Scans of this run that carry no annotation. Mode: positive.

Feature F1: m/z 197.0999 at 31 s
96.0434[100]
97.0468[7]
101.0589[27]
112.9887[8]
121.0481[11]
161.1328[6]
168.9818[9]
169.0199[6]
197.0987[40]

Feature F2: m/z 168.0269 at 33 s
84.9584[7]
102.9650[8]
123.9718[10]
125.9852[10]
132.0080[9]
133.0867[10]
141.0150[5]
143.9995[8]
151.0501[8]
151.0950[100]
151.9613[9]
162.0004[12]
168.0275[43]

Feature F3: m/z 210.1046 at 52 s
77.0578[21]
87.0427[29]
89.0565[22]
103.0378[52]
103.0729[10]
107.0674[9]
121.0481[9]
131.0736[8]
133.0887[11]
163.0657[8]
163.0962[100]
164.1003[16]
191.0889[24]
195.1211[21]

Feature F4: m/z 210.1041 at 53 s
75.0422[9]
77.0584[17]
87.0428[54]
89.0583[50]
103.0375[62]
103.0736[13]
107.0711[6]
110.0590[17]
143.0374[6]
163.0963[100]
164.1000[17]
167.0730[6]
192.0927[6]
195.1219[27]

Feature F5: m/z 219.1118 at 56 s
79.0345[13]
85.1114[12]
90.0521[30]
107.0736[6]
136.9324[10]
158.9713[7]
160.0908[8]
162.0277[9]
167.0240[10]
174.1077[7]
177.0193[7]
184.0992[30]
202.1060[33]
217.1040[100]

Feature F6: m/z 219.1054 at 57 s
116.0679[12]
129.0004[14]
130.0540[11]
136.9225[15]
158.9314[9]
194.9305[11]
202.0320[12]
202.1069[14]
208.0411[15]
216.8452[23]
217.1046[100]
219.1072[45]

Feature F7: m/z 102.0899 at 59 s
101.0719[7]
101.9725[6]
102.0021[10]
102.0537[7]
102.0912[100]
102.1236[9]

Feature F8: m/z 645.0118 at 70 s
83.0217[72]
119.0488[70]
242.8649[47]
271.1459[47]
304.0527[58]
356.9301[63]
370.2885[47]
494.9254[58]
509.9416[60]
545.1666[51]
551.8405[44]
561.0533[56]
605.4664[51]
645.0106[100]

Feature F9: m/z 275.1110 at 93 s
110.9950[6]
123.0088[10]
132.9224[6]
140.9648[8]
201.9301[9]
203.9817[7]
228.9603[6]
234.1232[12]
234.9502[8]
240.9468[7]
250.9450[12]
259.1134[9]
272.1314[8]
275.1110[100]

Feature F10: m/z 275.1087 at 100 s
176.9374[3]
190.0026[4]
201.9438[5]
205.0055[3]
223.0136[4]
231.0842[11]
242.0671[5]
247.9569[4]
250.9526[3]
254.8900[3]
275.1082[100]

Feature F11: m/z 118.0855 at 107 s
98.0222[13]
118.0854[100]

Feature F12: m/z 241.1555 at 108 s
87.0452[15]
89.0569[78]
90.0617[100]
108.0732[21]
128.0647[13]
133.0861[23]
134.0883[90]
134.9854[18]
152.0997[13]
177.1127[28]
179.1192[17]
196.1288[15]
222.1366[24]
239.1503[22]

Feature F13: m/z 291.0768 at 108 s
95.0868[11]
176.0360[11]
177.0525[12]
181.0407[12]
195.0561[26]
222.0162[11]
239.0305[14]
249.0423[17]
250.9495[14]
251.0860[20]
265.0888[16]
289.0463[15]
289.0901[100]
291.0785[79]

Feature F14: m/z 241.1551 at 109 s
89.0425[13]
89.0586[100]
90.0636[40]
107.0686[12]
108.0725[11]
109.0705[10]
133.0854[26]
134.0900[62]
135.0871[13]
151.0957[14]
178.1146[24]
196.1232[14]
212.0216[10]
241.1530[12]

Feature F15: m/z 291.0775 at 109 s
133.0177[14]
151.0283[12]
154.9751[11]
195.0585[12]
205.0156[10]
207.0509[18]
221.0695[14]
225.0598[20]
227.9781[11]
231.0819[20]
265.0888[13]
266.0048[12]
289.0893[100]
291.0779[67]

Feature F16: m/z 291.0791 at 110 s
101.0612[8]
132.9791[8]
177.0393[12]
181.0381[12]
195.0558[16]
207.0530[8]
221.0727[17]
222.0710[9]
227.2040[10]
237.1088[9]
260.8541[10]
288.9738[9]
289.0904[71]
291.0789[100]

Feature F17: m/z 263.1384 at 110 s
261.1297[100]
261.2440[2]
261.3228[2]
263.1344[33]

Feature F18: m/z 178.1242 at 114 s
117.0569[5]
119.0476[49]
120.9057[6]
130.9443[9]
135.0757[5]
150.0105[7]
161.0546[7]
178.1224[100]

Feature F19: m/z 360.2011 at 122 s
79.0199[9]
102.0899[49]
103.0922[10]
135.1167[7]
148.0697[9]
166.9828[7]
218.0949[8]
223.1068[11]
292.0369[9]
302.9759[10]
315.9194[8]
341.1522[8]
358.1427[10]
360.2018[100]

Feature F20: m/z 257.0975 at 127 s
138.1268[5]
150.0145[6]
171.0067[12]
177.0590[6]
189.0171[6]
205.0167[6]
239.0312[5]
253.1142[6]
257.0961[100]

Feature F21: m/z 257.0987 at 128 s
107.0846[3]
116.9798[3]
140.0726[8]
166.9589[6]
174.9960[4]
177.1125[4]
201.9975[5]
212.0920[5]
218.0263[5]
233.0015[3]
233.9171[6]
239.1499[11]
251.0221[3]
257.0987[100]

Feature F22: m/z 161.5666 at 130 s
91.0125[7]
91.0479[7]
100.9889[15]
113.0383[8]
118.9993[11]
124.9876[7]
126.0418[32]
126.9605[5]
129.0729[6]
135.0467[18]
139.0527[49]
148.0566[100]
149.0392[6]
158.0501[5]

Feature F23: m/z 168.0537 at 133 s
79.0519[4]
89.0557[5]
102.9715[6]
104.0357[7]
118.0285[4]
132.9261[4]
139.0492[22]
143.9964[7]
145.0221[5]
148.0551[9]
150.0512[6]
151.0972[10]
155.0474[4]
168.0530[100]

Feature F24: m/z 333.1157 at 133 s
84.0817[2]
89.0602[2]
133.0997[2]
163.0416[2]
167.0351[2]
181.0350[2]
230.0463[2]
262.9746[2]
265.9371[2]
272.1734[2]
275.1143[6]
276.1050[2]
315.9837[2]
333.1136[100]

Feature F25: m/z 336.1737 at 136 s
149.0656[29]
151.0836[29]
158.0895[27]
175.9062[38]
180.0973[100]
182.0727[33]
234.1240[27]
262.0087[30]
266.0857[28]
303.1351[96]
304.1407[44]
308.8628[38]
331.1123[34]
334.1148[26]

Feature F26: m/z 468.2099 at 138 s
89.0577[21]
133.0845[25]
134.0872[6]
147.1187[5]
156.1060[7]
170.0643[6]
191.0616[5]
219.1277[5]
226.1607[5]
313.1533[6]
371.2284[49]
372.2405[13]
388.2529[100]
393.2049[6]

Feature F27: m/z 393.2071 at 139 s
152.9398[7]
154.9372[7]
220.1230[7]
235.0982[7]
252.0915[6]
309.2172[6]
342.8477[8]
345.0134[6]
347.1829[7]
351.7516[9]
364.3267[9]
373.2181[7]
391.0972[7]
393.2097[100]

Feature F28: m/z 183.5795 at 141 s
81.0376[4]
91.0252[5]
97.9692[5]
119.0021[5]
126.0435[15]
139.0477[25]
141.9657[6]
145.0140[7]
148.0558[10]
161.0638[100]
162.8492[5]
163.0267[19]
179.8451[6]
181.0400[6]

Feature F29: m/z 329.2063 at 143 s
87.0428[2]
89.0591[87]
90.0601[5]
133.0846[92]
134.0887[7]
177.1116[40]
178.1145[7]
195.1202[3]
221.1369[15]
239.1484[9]
283.1776[4]
284.1760[4]
327.2006[100]
329.2065[5]

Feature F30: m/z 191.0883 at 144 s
117.0389[47]
126.0434[36]
139.0522[52]
139.9712[19]
146.0581[68]
147.0352[18]
148.0584[57]
151.0205[17]
155.0432[19]
161.0615[100]
167.9822[41]
169.0511[20]
181.0393[17]
187.0644[19]

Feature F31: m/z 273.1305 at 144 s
163.1097[3]
189.0841[5]
195.0901[4]
209.0570[4]
211.0961[3]
239.1360[3]
250.9388[3]
253.1360[2]
255.1158[2]
273.1293[100]

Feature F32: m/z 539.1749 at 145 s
133.0858[2]
136.0589[2]
221.1391[3]
257.0690[2]
283.1179[3]
416.1552[2]
419.2254[8]
420.2290[4]
437.2333[8]
438.2284[3]
439.1360[2]
439.2418[7]
525.2850[2]
539.1746[100]

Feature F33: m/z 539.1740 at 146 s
169.0251[3]
274.1371[4]
323.2668[3]
419.2210[20]
437.2344[5]
438.2330[6]
439.1052[3]
439.2423[6]
487.3233[3]
498.4972[3]
519.0074[3]
523.2596[8]
531.9372[3]
539.1749[100]

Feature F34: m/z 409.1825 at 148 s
216.9715[2]
233.0681[2]
351.2815[2]
363.1546[3]
407.0008[3]
407.1893[100]
409.1844[81]

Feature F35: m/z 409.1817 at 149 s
164.0766[1]
189.0424[1]
193.0628[1]
207.0552[1]
249.1033[1]
251.0782[1]
276.1404[1]
277.0942[1]
340.1310[1]
347.9072[1]
388.6889[1]
390.0853[1]
407.1893[30]
409.1819[100]

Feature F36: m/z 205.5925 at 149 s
90.1275[5]
126.0425[12]
139.0505[27]
143.0009[6]
145.0161[15]
147.8437[5]
148.0542[8]
152.0604[5]
160.0587[6]
161.0639[79]
163.0266[20]
181.0388[13]
183.0786[100]
189.0451[11]

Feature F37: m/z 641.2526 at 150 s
89.0585[12]
133.0848[18]
156.0099[7]
177.1132[10]
271.0307[8]
283.1719[2]
371.2269[100]
372.2313[13]

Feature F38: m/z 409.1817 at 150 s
349.1831[14]
350.1874[2]
407.1881[100]
409.1857[20]

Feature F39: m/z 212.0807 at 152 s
89.0579[3]
104.0397[3]
125.9874[3]
126.0458[4]
139.0266[3]
139.0503[10]
152.0604[3]
153.0527[3]
161.0599[17]
183.0765[20]
185.8634[2]
193.1405[3]
207.0487[4]
212.0781[100]

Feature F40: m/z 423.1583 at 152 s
277.1077[2]
305.1542[4]
321.1299[3]
363.1590[11]
364.1642[3]
365.1512[5]
421.1678[100]
423.1571[40]

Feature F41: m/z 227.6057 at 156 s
100.9921[9]
137.0107[10]
139.0510[11]
143.0012[14]
145.0169[18]
161.0650[46]
163.0267[31]
174.0722[11]
181.0367[10]
183.0772[39]
189.0402[26]
205.0916[100]
206.0959[10]
207.0536[44]

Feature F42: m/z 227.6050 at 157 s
118.9998[8]
123.0679[5]
145.0159[17]
148.0538[20]
161.0642[49]
163.0254[25]
181.0380[22]
183.0781[32]
189.0420[17]
205.0912[100]
206.0922[6]
207.0522[30]
209.0638[6]
225.0603[7]

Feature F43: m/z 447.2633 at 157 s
87.0428[7]
89.0585[20]
103.0380[33]
131.0685[6]
133.0850[25]
147.0643[8]
175.0954[4]
177.1110[14]
191.0912[7]
235.1165[10]
383.2300[5]
429.2329[100]
430.2377[22]
447.2633[11]

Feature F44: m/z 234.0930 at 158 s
113.0366[5]
138.0299[8]
139.0522[15]
146.0390[11]
148.0563[12]
160.0593[9]
161.0643[29]
168.0534[6]
171.0113[6]
174.0710[21]
183.0752[24]
186.9820[6]
205.0913[47]
234.0920[100]

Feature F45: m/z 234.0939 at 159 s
89.0579[5]
117.0683[5]
126.0452[5]
135.0464[5]
161.0646[22]
163.0250[7]
177.0400[5]
181.0644[6]
183.0754[22]
190.0702[7]
205.0114[5]
205.0893[18]
207.0527[5]
234.0934[100]

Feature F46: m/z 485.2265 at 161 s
89.0585[4]
180.1042[6]
224.1064[4]
296.1641[7]
350.1946[4]
363.2071[6]
423.2272[24]
424.2342[10]
467.2172[8]
468.2156[4]
481.2608[4]
482.2648[100]
483.2662[46]
485.2285[10]

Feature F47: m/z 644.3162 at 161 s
133.0881[12]
167.0028[12]
213.1124[12]
413.0504[11]
468.5576[13]
530.9984[13]
534.5268[16]
547.3280[13]
564.3605[100]
564.9773[12]
565.3606[24]
566.3585[22]
569.3203[38]
577.1407[13]

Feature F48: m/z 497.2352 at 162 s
187.0544[1]
205.0210[1]
207.0545[1]
225.1176[1]
257.1054[1]
270.0376[1]
293.0784[1]
302.8321[1]
332.1158[1]
365.1729[1]
495.1729[1]
495.2408[23]
495.3008[1]
497.2357[100]

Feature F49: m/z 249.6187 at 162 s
126.0434[10]
145.0177[19]
161.0657[40]
163.0269[37]
174.0725[11]
181.0372[15]
183.0772[24]
189.0446[20]
196.0878[15]
205.0899[60]
207.0536[50]
225.0650[15]
227.1033[100]
233.0699[47]

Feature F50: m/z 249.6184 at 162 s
139.0514[19]
145.0155[15]
161.0654[53]
163.0276[30]
174.0727[13]
181.0390[11]
183.0763[19]
189.0422[23]
196.0837[11]
205.0915[53]
207.0533[51]
218.0994[10]
227.1034[100]
233.0692[35]

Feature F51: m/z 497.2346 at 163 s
437.2394[2]
495.2419[53]
497.2370[100]

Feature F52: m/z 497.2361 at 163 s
437.2363[10]
438.2397[2]
495.2412[100]
497.2386[17]

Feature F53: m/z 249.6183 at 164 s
139.0513[17]
145.0168[22]
161.0660[30]
163.0262[27]
174.0720[8]
183.0814[20]
189.0418[17]
196.0837[9]
205.0903[48]
207.0536[39]
208.0572[10]
225.0677[16]
227.1031[100]
233.0671[31]

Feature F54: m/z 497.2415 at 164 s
437.2356[10]
495.2417[100]
497.2412[8]

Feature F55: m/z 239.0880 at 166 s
84.0476[10]
126.0993[7]
159.0847[7]
177.1132[6]
194.0708[8]
196.9114[8]
203.9375[5]
219.0752[9]
229.0765[6]
237.1576[5]
239.0897[100]

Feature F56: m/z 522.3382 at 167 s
87.0432[3]
89.0588[43]
133.0852[46]
134.0886[3]
177.1112[23]
221.1382[7]
265.1634[4]
309.1895[4]
459.2799[3]
503.3064[100]
504.3092[23]
505.3120[6]
520.3328[92]
522.3378[5]

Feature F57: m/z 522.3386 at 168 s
87.0433[4]
89.0589[48]
133.0853[49]
134.0889[3]
177.1117[23]
221.1377[8]
265.1642[4]
309.1902[3]
459.2795[3]
503.3065[100]
504.3098[24]
505.3119[5]
520.3329[90]
522.3392[5]

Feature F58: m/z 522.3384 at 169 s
87.0433[3]
89.0589[46]
133.0852[49]
134.0891[4]
177.1115[22]
221.1377[9]
265.1645[4]
309.1902[3]
459.2803[3]
503.3062[100]
504.3095[22]
505.3120[5]
520.3331[94]
522.3376[5]

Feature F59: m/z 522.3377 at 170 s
87.0436[3]
89.0588[39]
133.0853[41]
134.0883[2]
177.1113[20]
221.1384[7]
265.1635[3]
309.1898[3]
459.2801[3]
503.3061[100]
504.3098[23]
505.3107[5]
520.3331[96]
522.3374[5]

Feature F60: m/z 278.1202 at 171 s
103.0361[9]
114.9356[9]
163.0301[10]
168.0530[13]
174.0731[14]
183.0786[12]
190.0426[14]
205.0917[11]
207.0522[9]
227.1034[15]
239.0800[11]
247.0960[9]
251.0764[10]
278.1193[100]

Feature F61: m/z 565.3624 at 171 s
87.0430[5]
89.0590[49]
131.0702[4]
133.0849[64]
134.0887[3]
177.1118[22]
221.1369[7]
265.1648[5]
309.1903[3]
459.2796[3]
547.3323[100]
548.3342[26]
549.3411[7]
565.3627[44]

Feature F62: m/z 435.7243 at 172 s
89.0587[30]
133.0851[30]
153.0298[13]
179.0405[18]
264.1148[13]
308.1331[20]
319.6631[15]
330.1509[21]
351.1229[13]
394.2088[13]
416.2222[100]
416.7233[47]
427.2106[79]
427.7230[34]

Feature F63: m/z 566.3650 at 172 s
87.0431[3]
89.0589[32]
133.0852[36]
134.0884[2]
177.1115[16]
221.1381[6]
265.1634[3]
309.1908[3]
503.3059[2]
547.3325[70]
548.3356[18]
549.3384[4]
564.3591[100]
566.3648[7]

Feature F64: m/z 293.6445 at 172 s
89.0587[15]
161.0652[13]
163.0269[16]
183.0774[16]
189.0420[16]
196.0831[19]
207.0529[52]
218.0989[16]
227.1047[14]
233.0690[25]
249.1177[22]
251.0811[33]
271.1311[100]
277.0953[28]

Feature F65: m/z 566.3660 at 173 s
87.0432[2]
89.0589[30]
133.0852[33]
134.0883[2]
177.1115[17]
221.1373[5]
265.1635[4]
309.1899[3]
353.2167[2]
547.3326[71]
548.3354[19]
549.3387[4]
564.3590[100]
566.3655[6]

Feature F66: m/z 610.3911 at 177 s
87.0433[3]
89.0589[24]
133.0852[27]
177.1116[12]
221.1379[4]
265.1626[2]
591.3587[48]
592.3618[13]
593.3635[3]
608.3856[100]
610.3909[8]

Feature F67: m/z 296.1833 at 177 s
80.0539[22]
89.0589[100]
102.0667[34]
111.0722[5]
124.0811[22]
133.0851[93]
134.0869[5]
146.0936[12]
155.0995[16]
164.1040[6]
168.1071[5]
177.1112[38]
178.1137[5]
221.1319[5]

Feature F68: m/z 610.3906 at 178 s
87.0433[3]
89.0589[25]
133.0852[28]
177.1115[12]
221.1374[4]
265.1633[2]
309.1900[2]
591.3588[51]
592.3617[14]
593.3639[3]
608.3854[100]
610.3901[8]

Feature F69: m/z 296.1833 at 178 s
80.0542[15]
87.0418[6]
89.0588[100]
90.0615[7]
102.0668[29]
107.0675[5]
111.0719[6]
124.0785[16]
133.0853[97]
146.0944[10]
155.0991[18]
164.1028[5]
177.1120[30]
221.1409[5]

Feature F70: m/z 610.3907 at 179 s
89.0590[20]
133.0852[23]
177.1115[10]
221.1382[4]
591.3589[46]
592.3621[13]
593.3644[3]
608.3856[100]
610.3905[7]

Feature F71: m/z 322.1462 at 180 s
103.0382[8]
103.0745[7]
147.0355[9]
151.0662[7]
164.0713[7]
182.0790[12]
205.0507[7]
207.0537[10]
218.0996[8]
221.9358[7]
225.0889[12]
227.0869[7]
227.1029[11]
322.1464[100]

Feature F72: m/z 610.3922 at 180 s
87.0427[2]
89.0589[23]
133.0854[22]
177.1115[9]
221.1384[3]
591.3599[45]
592.3636[13]
593.3651[3]
608.3856[100]
610.3909[6]

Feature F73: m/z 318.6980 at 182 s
80.0537[20]
87.0431[5]
89.0585[100]
90.0616[5]
102.0664[23]
111.0733[4]
124.0795[22]
133.0851[78]
146.0943[8]
155.0984[22]
164.1054[3]
177.1114[37]
199.1251[5]
221.1369[9]

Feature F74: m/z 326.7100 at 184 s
80.0536[11]
87.0428[19]
89.0589[100]
90.0610[11]
102.0676[15]
124.0801[23]
133.0843[78]
146.0933[8]
155.0992[33]
164.0705[19]
177.1120[36]
182.0804[19]
221.1420[13]
318.1996[14]

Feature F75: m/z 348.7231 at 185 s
80.0536[10]
89.0588[100]
102.0675[14]
124.0806[14]
133.0853[94]
144.0766[8]
146.0934[11]
155.0990[29]
177.1113[68]
199.1246[19]
221.1387[22]
243.1514[8]
265.1619[8]
340.2092[18]

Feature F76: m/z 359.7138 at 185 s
89.0593[100]
133.0851[79]
144.0770[40]
166.0893[51]
177.1118[36]
188.1033[35]
210.1171[20]
221.1382[14]
232.1273[12]
251.0809[10]
337.1699[11]
340.7099[14]
351.2010[32]
351.6973[12]

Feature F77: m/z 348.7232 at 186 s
80.0535[9]
87.0427[6]
89.0589[90]
102.0674[11]
124.0814[11]
133.0852[100]
146.0941[8]
155.0988[34]
166.0878[6]
177.1118[57]
199.1247[17]
221.1387[27]
243.1521[10]
340.2095[17]

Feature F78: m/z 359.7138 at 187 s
89.0588[100]
133.0853[85]
144.0766[35]
166.0900[62]
177.1132[35]
188.1029[36]
210.1163[35]
221.1384[15]
232.1294[17]
254.1452[10]
340.2133[12]
340.7101[20]
351.2014[43]
351.7017[16]

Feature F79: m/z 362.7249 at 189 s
80.0541[17]
87.0427[5]
89.0591[100]
102.0672[22]
107.0692[4]
124.0803[23]
133.0853[89]
134.0888[5]
146.0935[13]
155.0987[26]
177.1118[48]
199.1239[11]
221.1386[8]
243.1501[4]

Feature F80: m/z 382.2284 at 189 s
89.0590[100]
133.0848[57]
134.0878[8]
144.0764[28]
166.0905[40]
177.1122[25]
188.1042[36]
210.1168[22]
221.1371[8]
232.1299[20]
254.1424[11]
362.7248[9]
373.2144[32]
373.7167[17]

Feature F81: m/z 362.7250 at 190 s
80.0538[13]
87.0423[7]
89.0589[100]
90.0623[4]
102.0666[23]
111.0706[3]
124.0797[19]
133.0855[77]
134.0879[6]
146.0938[12]
155.0993[24]
177.1110[40]
199.1244[7]
221.1389[7]

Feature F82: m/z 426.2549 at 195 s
89.0589[100]
133.0858[77]
144.0772[22]
166.0910[42]
177.1117[53]
188.1022[28]
210.1152[29]
221.1390[16]
232.1294[25]
254.1425[20]
276.1562[11]
406.7511[20]
417.2386[59]
417.7423[32]

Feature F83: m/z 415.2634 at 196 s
80.0541[7]
87.0431[8]
89.0585[100]
102.0682[7]
124.0791[17]
133.0855[94]
155.1005[26]
166.0898[10]
175.0957[7]
177.1107[55]
199.1245[29]
221.1384[28]
243.1552[10]
406.2510[13]

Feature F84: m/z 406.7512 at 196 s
80.0537[18]
89.0587[100]
102.0676[21]
111.0721[6]
124.0796[15]
131.0691[7]
133.0850[72]
146.0935[12]
155.0998[27]
168.1036[7]
177.1120[56]
199.1254[12]
221.1365[13]
243.1528[9]

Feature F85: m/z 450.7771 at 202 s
80.0540[5]
89.0583[99]
102.0660[11]
124.0761[8]
133.0858[100]
155.0979[27]
177.1121[77]
178.1132[7]
199.1244[22]
221.1371[22]
243.1601[7]
265.1691[7]
371.2283[5]
435.2521[5]

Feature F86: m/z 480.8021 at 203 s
87.0424[13]
89.0585[100]
102.0668[10]
131.0712[12]
133.0853[90]
144.0810[8]
155.0972[10]
175.0973[10]
177.1124[75]
199.1257[24]
221.1393[40]
243.1526[18]
265.1642[13]
472.2888[12]

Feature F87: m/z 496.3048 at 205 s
87.0425[15]
89.0592[90]
102.0670[10]
124.0829[8]
133.0847[100]
146.0932[8]
155.0991[22]
177.1112[60]
199.1237[23]
221.1379[26]
243.1522[9]
487.7956[13]
494.2631[27]
494.7735[9]

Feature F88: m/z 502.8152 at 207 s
87.0433[14]
89.0580[94]
102.0667[6]
133.0856[100]
134.0889[9]
155.0979[11]
177.1120[62]
178.1145[10]
199.1248[28]
221.1412[25]
243.1507[14]
265.1666[14]
371.2318[9]
494.7910[7]

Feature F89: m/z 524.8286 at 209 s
87.0428[12]
89.0588[100]
102.0675[8]
131.0690[8]
133.0849[97]
134.0894[8]
155.1017[11]
177.1113[56]
188.1013[9]
199.1226[13]
221.1391[33]
243.1523[21]
265.1641[18]
524.8296[8]

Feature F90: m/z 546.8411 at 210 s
87.0421[15]
89.0588[100]
133.0850[95]
155.0977[8]
177.1120[54]
178.1159[9]
199.1253[23]
210.1201[8]
221.1385[22]
243.1543[20]
254.1445[7]
265.1643[13]
545.2838[11]
546.8415[10]

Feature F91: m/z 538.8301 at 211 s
80.0540[7]
88.0449[6]
89.0589[86]
124.0776[6]
131.0701[6]
133.0849[100]
146.0944[6]
155.0984[31]
177.1115[57]
199.1261[25]
221.1404[20]
243.1512[14]
265.1653[8]
531.8204[7]

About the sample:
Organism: Homo sapiens
Acquired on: maXis impact HD
Preparation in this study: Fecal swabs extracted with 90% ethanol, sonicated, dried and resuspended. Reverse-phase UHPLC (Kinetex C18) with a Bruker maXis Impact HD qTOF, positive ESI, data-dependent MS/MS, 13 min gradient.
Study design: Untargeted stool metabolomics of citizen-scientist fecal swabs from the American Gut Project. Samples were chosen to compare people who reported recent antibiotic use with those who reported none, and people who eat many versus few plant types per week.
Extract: 90% ethanol-water
Material: stool (fecal swab)
Method: reverse-phase C18 LC-MS, maXis Impact HD qTOF
Title: American Gut Phase 1 - Metabolomics
Repository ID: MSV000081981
